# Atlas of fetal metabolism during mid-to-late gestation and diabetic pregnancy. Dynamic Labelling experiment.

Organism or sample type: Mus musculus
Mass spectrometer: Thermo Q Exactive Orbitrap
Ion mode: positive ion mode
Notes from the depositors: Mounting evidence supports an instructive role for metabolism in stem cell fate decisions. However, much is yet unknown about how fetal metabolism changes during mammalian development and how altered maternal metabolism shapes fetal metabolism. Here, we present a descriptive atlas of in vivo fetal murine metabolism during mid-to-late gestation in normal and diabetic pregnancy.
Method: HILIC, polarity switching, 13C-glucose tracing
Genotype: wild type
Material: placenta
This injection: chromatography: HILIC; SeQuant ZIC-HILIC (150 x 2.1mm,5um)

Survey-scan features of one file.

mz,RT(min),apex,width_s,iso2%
716.6082,15.94,1.5e4,14,-
260.8570,15.94,1.5e4,23,-
232.0399,15.94,1.5e4,30,-
478.7407,15.94,1.5e4,14,-
598.6802,15.94,1.4e4,24,-
140.9173,15.94,1.4e4,34,-
678.6525,15.94,1.4e4,17,-
236.8373,15.94,1.3e4,14,-
494.6890,15.94,1.2e4,24,-
172.9190,15.94,1.2e4,24,-
816.5652,15.94,1.2e4,14,-
400.7664,15.94,1.2e4,27,-
200.9207,15.94,1.2e4,23,-
288.0060,15.94,1.1e4,27,-
600.6787,15.94,1.0e4,20,-
638.6345,15.94,1.0e4,20,-
460.7686,15.94,9.9e3,24,-
164.8973,15.94,9.8e3,27,-
391.1616,15.94,9.4e3,23,-
800.5904,15.94,9.3e3,20,-
360.8127,15.94,9.3e3,17,-
351.0982,15.94,8.7e3,23,-
774.5473,15.94,8.0e3,20,-
456.6941,15.94,7.8e3,14,-
338.8308,15.94,7.5e3,14,-
302.8088,15.94,7.2e3,24,-
525.6896,15.94,7.2e3,17,-
299.9462,15.94,7.1e3,20,-
156.0418,15.94,6.8e3,27,-
712.5452,15.94,6.6e3,20,-
838.5448,15.94,6.5e3,17,-
640.6960,15.94,6.2e3,14,-
662.6779,15.94,5.7e3,20,-
228.8853,15.94,5.3e3,17,-
632.5999,15.94,4.8e3,14,-
156.1099,15.94,3.7e3,21,-
158.0962,15.94,3.1e3,86,-
514.6984,16.00,5.6e4,17,-
421.1722,16.00,3.6e4,37,-
508.6646,16.00,2.6e4,20,-
652.6104,16.00,2.6e4,17,-
752.5661,16.00,2.2e4,14,-
160.9667,16.00,2.2e4,27,-
616.6526,16.00,2.1e4,17,-
574.6360,16.00,2.0e4,24,-
592.6079,16.00,1.9e4,14,-
814.5662,16.00,1.9e4,17,-
654.6082,16.00,1.7e4,14,-
776.6103,16.00,1.4e4,20,-
636.6360,16.00,1.4e4,24,-
754.5645,16.00,1.3e4,17,-
852.5220,16.00,1.3e4,14,-
576.6347,16.00,1.2e4,20,-
736.5922,16.00,1.2e4,20,-
778.6095,16.00,1.2e4,17,-
692.5634,16.00,1.1e4,14,-
698.6355,16.00,1.1e4,20,-
638.6990,16.00,1.1e4,17,-
500.7226,16.00,1.0e4,24,-
690.5645,16.00,9.5e3,14,-
728.5203,16.00,8.8e3,14,-
790.5202,16.00,8.4e3,14,-
250.0637,16.00,8.2e3,24,-
854.5197,16.00,8.2e3,14,-
545.6661,16.00,7.9e3,20,-
792.5193,16.00,7.9e3,14,-
544.6670,16.00,7.9e3,17,-
518.6979,16.00,6.8e3,17,-
603.6307,16.00,6.7e3,14,-
254.8643,16.00,6.4e3,17,-
580.6948,16.00,6.1e3,14,-
756.5645,16.00,6.1e3,17,-
618.6523,16.00,6.0e3,17,-
656.6082,16.00,6.0e3,14,-
914.5211,16.00,5.9e3,14,-
630.6012,16.00,5.8e3,20,-
556.6525,16.00,5.7e3,17,-
351.1304,16.00,5.2e3,52,-
594.6453,16.00,5.1e3,17,-
254.0440,16.00,4.6e3,17,-
876.4993,16.00,4.0e3,14,-
622.7243,16.00,3.9e3,20,-
118.0686,16.00,3.8e3,113,-
279.1094,16.00,3.6e3,14,-
225.1229,16.00,3.6e3,182,-
277.0941,16.05,1.4e4,34,-
798.5929,16.05,1.1e4,20,-
836.5481,16.05,9.7e3,20,-
210.0888,16.05,9.0e3,23,-
776.5465,16.05,7.2e3,17,-
595.6446,16.05,7.1e3,14,-
900.5463,16.05,6.6e3,17,-
714.5440,16.05,5.8e3,20,-
874.5020,16.05,4.9e3,17,-
700.6337,16.11,6.9e3,20,-
676.5898,16.11,6.7e3,20,-
762.6340,16.11,4.4e3,17,-
420.7506,16.16,3.0e4,14,-
558.6625,16.16,1.6e4,14,-
476.7167,16.16,1.4e4,17,-
482.7506,16.16,1.3e4,14,-
478.7146,16.16,1.1e4,10,-
338.8051,16.23,6.1e4,17,-
404.7767,16.23,3.2e4,13,-
284.8369,16.23,2.5e4,13,-
382.7948,16.23,1.7e4,17,-
460.7429,16.23,1.7e4,13,-
340.8033,16.23,1.4e4,14,-
322.8312,16.28,6.2e4,14,-
200.8935,16.28,4.9e4,17,-
388.8028,16.28,3.9e4,14,-
428.7952,16.28,2.2e4,10,-
268.8630,16.28,1.2e4,14,-
308.8557,16.28,8.6e3,14,-
156.9452,16.28,7.2e3,21,-
202.8915,16.28,6.4e3,14,-
148.0966,16.28,5.7e3,433,-
277.1790,16.28,3.3e3,66,-
306.8573,16.33,7.5e4,17,-
372.8289,16.33,4.0e4,17,-
412.8211,16.33,2.1e4,21,-
494.7668,16.33,1.6e4,14,-
478.7927,16.33,1.5e4,18,-
196.9379,16.33,9.8e3,38,-
212.0806,16.33,9.5e3,48,-
350.8472,16.33,7.5e3,17,-
456.8109,16.33,5.8e3,14,-
182.9485,16.33,3.9e3,52,-
312.0244,16.33,3.9e3,18,-
267.9985,16.33,3.2e3,32,-
290.8834,16.40,7.9e4,38,-
184.9197,16.40,4.6e4,38,-
356.8550,16.40,4.3e4,32,-
180.9037,16.40,8.6e3,32,-
334.8731,16.40,8.3e3,35,-
242.8780,16.40,6.8e3,42,-
518.7845,16.40,6.5e3,21,-
584.7568,16.40,6.4e3,21,-
224.9118,16.40,6.0e3,32,-
316.8704,16.40,4.7e3,76,-
282.8879,16.40,4.2e3,52,-
282.8702,16.40,4.0e3,39,-
348.8415,16.40,3.8e3,18,-
338.8522,16.40,3.6e3,42,-
416.8291,16.40,3.2e3,14,-
396.8475,16.45,2.7e4,35,-
462.8189,16.45,1.5e4,39,-
502.8109,16.45,8.1e3,35,-
418.8552,16.45,7.0e3,35,-
218.9069,16.45,3.8e3,39,-
404.8252,16.45,3.6e3,49,-
268.9015,16.45,3.4e3,18,-
546.8006,16.45,3.3e3,25,-
203.1066,16.45,2.9e3,111,-
373.9623,16.45,2.8e3,18,-
118.0820,16.45,2.7e3,42,-
318.8993,16.51,9.0e3,83,-
568.7822,16.51,7.6e3,35,-
202.8855,16.51,6.6e3,42,-
440.8367,16.51,5.7e3,114,-
227.1021,16.51,3.9e3,300,-
524.8189,16.51,3.9e3,25,-
224.1274,16.51,2.9e3,62,-
128.9583,16.57,5.6e3,59,-
332.8677,16.57,4.9e3,59,-
131.0814,16.57,3.6e3,35,-
231.1336,16.57,2.8e3,59,-
128.9471,16.57,2.6e3,32,-
446.8451,16.63,1.6e4,73,-
266.8962,16.63,5.9e3,83,-
128.9574,16.63,4.7e3,39,-
488.8090,16.63,4.6e3,161,-
286.9275,16.63,4.0e3,117,-
376.8367,16.63,3.8e3,231,-
482.8020,16.63,3.6e3,107,-
314.9018,16.63,3.5e3,35,-
146.1173,16.63,3.5e3,141,-
200.1641,16.63,3.1e3,25,-
138.0912,16.63,2.7e3,28,-
186.9117,16.69,1.6e4,128,-
226.9039,16.69,1.2e4,118,-
208.9386,16.69,8.5e3,90,-
317.9962,16.69,7.3e3,151,-
552.8088,16.69,6.6e3,59,-
494.8136,16.69,2.7e3,21,-
594.7731,16.69,2.5e3,45,-
472.8348,16.69,2.4e3,21,-
340.8811,16.75,5.5e4,80,-
380.8735,16.75,2.8e4,76,-
180.9637,16.75,2.0e4,258,-
424.8627,16.75,8.2e3,90,-
486.8373,16.75,7.8e3,52,-
402.8812,16.75,7.8e3,80,-
572.7910,16.75,4.8e3,107,-
296.9177,16.75,3.2e3,38,-
168.9458,16.81,7.6e4,121,-
357.9885,16.81,8.1e3,114,-
362.0221,16.81,7.6e3,127,-
466.8273,16.81,6.6e3,141,-
388.8506,16.81,5.0e3,128,-
344.8868,16.81,4.7e3,45,-
212.1147,16.81,3.6e3,62,-
528.8013,16.81,3.0e3,35,-
133.0971,16.81,3.0e3,56,-
175.1478,16.81,2.8e3,56,-
240.1702,16.81,2.5e3,66,-
128.9483,16.86,5.4e3,45,-
423.9597,16.86,5.0e3,69,-
173.0918,16.86,4.3e3,327,-
528.8276,16.86,3.7e3,127,-
484.8377,16.86,3.3e3,107,-
467.9860,16.86,2.9e3,62,-
143.0701,16.86,2.8e3,69,-
200.1279,16.86,2.7e3,69,-
252.0245,16.92,1.4e4,185,-
296.0507,16.92,1.1e4,195,-
322.8784,16.92,9.9e3,134,-
422.8380,16.92,6.4e3,134,-
130.9576,16.92,6.4e3,111,-
112.1083,16.92,6.1e3,48,-
402.0145,16.92,3.9e3,96,-
108.0446,16.92,3.3e3,208,-
136.0868,16.92,3.2e3,79,-
272.9143,16.92,3.0e3,79,-
262.1430,16.92,2.6e3,21,-
113.0904,16.92,2.6e3,52,-
164.9298,16.98,2.1e4,168,-
382.8446,16.98,6.0e3,195,-
426.8392,16.98,3.0e3,65,-
220.8965,16.98,2.9e3,31,-
135.0763,16.98,2.9e3,86,-
256.2627,16.98,2.7e3,21,-
152.1068,16.98,2.5e3,52,-
550.8099,17.04,4.6e3,117,-
242.9068,17.04,4.1e3,164,-
152.0704,17.04,3.0e3,76,-
185.9401,17.04,2.6e3,24,-
183.9390,17.04,2.4e3,24,-
130.0650,17.04,2.4e3,31,-
112.1163,17.09,5.8e3,150,-
262.9120,17.09,3.4e3,114,-
280.8633,17.09,3.2e3,34,-
314.1782,17.09,3.0e3,48,-
145.0970,17.09,2.3e3,41,-
181.9385,17.15,7.1e3,65,-
288.8958,17.15,2.7e3,55,-
155.1176,17.15,2.3e3,21,-
266.9140,17.21,1.2e4,182,-
206.9429,17.21,3.5e3,131,-
193.1584,17.26,3.6e3,175,-
168.1381,17.26,3.2e3,86,-
99.0807,17.26,2.9e3,90,-
102.1280,17.26,2.8e3,65,-
188.1281,17.26,2.6e3,24,-
168.1017,17.26,2.2e3,55,-
78.0135,17.32,2.4e3,21,-
212.0329,17.38,3.3e4,264,-
119.0856,17.38,7.0e3,345,-
366.8693,17.38,6.8e3,148,-
344.8902,17.38,5.1e3,72,-
544.8039,17.38,4.8e3,161,-
212.0751,17.38,4.4e3,72,-
132.1018,17.38,4.1e3,242,-
162.9531,17.38,3.8e3,83,-
197.1280,17.38,2.5e3,51,-
240.9299,17.43,8.5e3,264,-
284.9196,17.43,5.3e3,181,-
212.1639,17.43,4.9e3,410,-
566.7850,17.43,4.5e3,124,-
128.9583,17.43,4.4e3,17,-
137.0708,17.43,3.6e3,182,-
265.9177,17.43,3.4e3,168,-
252.9278,17.43,3.4e3,79,-
171.1007,17.43,2.8e3,27,-
194.1367,17.43,2.5e3,65,-
142.9479,17.49,1.2e4,205,-
202.9333,17.49,8.3e3,127,-
326.8804,17.49,3.8e3,184,-
99.0443,17.49,2.7e3,72,-
136.0214,17.55,4.8e4,208,-
215.0764,17.55,5.4e3,247,-
120.0808,17.55,3.2e3,128,-
454.8134,17.55,3.1e3,65,-
151.0864,17.55,2.9e3,58,-
166.9747,17.61,1.9e4,261,-
199.1436,17.61,5.0e3,403,-
89.0794,17.61,4.9e3,416,-
212.1271,17.61,4.2e3,148,-
81.0452,17.61,2.7e3,24,-
322.8660,17.61,2.4e3,27,-
291.1695,17.66,2.1e3,27,-
362.8967,17.72,1.4e4,260,-
460.8216,17.72,9.2e3,254,-
256.0582,17.72,5.1e3,319,-
240.9178,17.72,4.7e3,198,-
126.0547,17.72,4.6e3,31,-
141.0656,17.72,3.8e3,144,-
209.0596,17.72,3.5e3,141,-
314.1783,17.72,3.1e3,27,-
197.1168,17.72,2.8e3,27,-
392.2863,17.72,2.3e3,24,-
147.0762,17.78,3.3e3,97,-
172.1693,17.78,3.1e3,104,-
160.9666,17.78,2.9e3,65,-
110.0966,17.78,2.6e3,38,-
212.0843,17.84,2.9e4,117,-
282.2783,17.84,3.4e3,131,-
231.1336,17.84,3.2e3,24,-
153.0657,17.84,2.9e3,103,-
96.0447,17.84,2.6e3,24,-
317.1908,17.84,2.6e3,24,-
478.8322,17.84,2.5e3,24,-
112.1083,17.89,5.6e3,262,-
220.9247,17.89,5.2e3,254,-
404.8574,17.89,4.5e3,171,-
277.1790,17.89,3.3e3,48,-
153.1020,17.89,3.1e3,41,-
200.1642,17.89,2.8e3,62,-
223.9798,17.89,2.5e3,34,-
167.1428,17.89,2.5e3,17,-
300.8966,17.95,1.5e4,260,-
344.8893,17.95,5.3e3,31,-
128.9484,17.95,4.0e3,85,-
332.8675,17.95,3.1e3,34,-
224.1273,17.95,2.8e3,31,-
120.0236,18.01,5.8e4,114,-
240.1702,18.01,2.8e3,21,-
400.8557,18.06,1.3e4,194,-
444.8454,18.06,8.7e3,251,-
218.9361,18.06,5.1e3,257,-
164.9203,18.06,3.9e3,161,-
156.1098,18.06,3.8e3,208,-
426.8392,18.06,3.1e3,24,-
266.9262,18.06,2.6e3,41,-
316.1873,18.12,1.2e4,241,-
158.0962,18.12,2.8e3,61,-
486.8369,18.12,2.4e3,20,-
264.1585,18.12,2.2e3,14,-
462.8556,18.18,3.4e3,164,-
200.9382,18.18,3.1e3,38,-
130.0321,18.18,2.8e3,41,-
196.9378,18.18,2.5e3,21,-
140.9588,18.23,6.0e3,174,-
136.1119,18.29,3.8e3,41,-
378.8737,18.35,1.9e4,388,-
422.8632,18.35,1.6e4,338,-
344.8903,18.35,4.4e3,78,-
440.8738,18.35,3.7e3,86,-
162.9532,18.35,2.5e3,21,-
203.0523,18.40,6.9e3,367,-
198.1234,18.40,4.6e3,430,-
243.9359,18.40,3.8e3,130,-
352.9363,18.40,2.9e3,31,-
139.1228,18.40,2.5e3,21,-
120.0236,18.46,6.5e4,34,-
360.8632,18.46,1.4e4,345,-
212.0764,18.46,6.4e3,58,-
300.8843,18.46,5.6e3,234,-
188.1281,18.46,3.6e3,148,-
138.0912,18.46,3.1e3,37,-
314.1781,18.46,2.9e3,74,-
87.0444,18.46,2.8e3,68,-
186.1488,18.46,2.7e3,20,-
234.0888,18.52,3.8e3,92,-
168.1381,18.52,3.0e3,108,-
254.0629,18.52,2.9e3,44,-
322.9089,18.58,3.8e3,14,-
354.2092,18.58,3.2e3,130,-
172.1692,18.58,3.1e3,38,-
126.0547,18.63,5.4e3,51,-
78.0135,18.63,3.7e3,14,-
303.9025,18.63,2.7e3,68,-
112.1090,18.69,3.8e3,92,-
79.0241,18.69,3.6e3,34,-
102.1280,18.69,3.1e3,41,-
99.0443,18.69,3.1e3,44,-
482.8464,18.69,2.7e3,30,-
165.1271,18.69,2.7e3,92,-
317.9330,18.69,2.4e3,27,-
112.0758,18.75,5.7e3,50,-
118.0686,18.75,3.8e3,125,-
360.9013,18.75,3.6e3,37,-
194.1366,18.75,3.0e3,17,-
88.0219,18.75,2.9e3,99,-
187.0962,18.75,2.4e3,31,-
194.0797,18.75,2.3e3,41,-
212.1144,18.80,5.0e3,72,-
140.1068,18.80,3.1e3,91,-
153.1019,18.91,2.9e3,34,-
152.0704,18.91,2.8e3,14,-
206.9430,18.97,3.9e3,24,-
146.1173,18.97,3.0e3,50,-
440.8737,18.97,3.0e3,17,-
478.8321,18.97,2.8e3,68,-
153.0656,18.97,2.8e3,43,-
126.0548,19.03,5.3e3,40,-
234.0886,19.03,3.6e3,27,-
534.8394,19.03,3.5e3,27,-
361.8622,19.03,2.4e3,20,-
232.1647,19.09,1.4e4,71,-
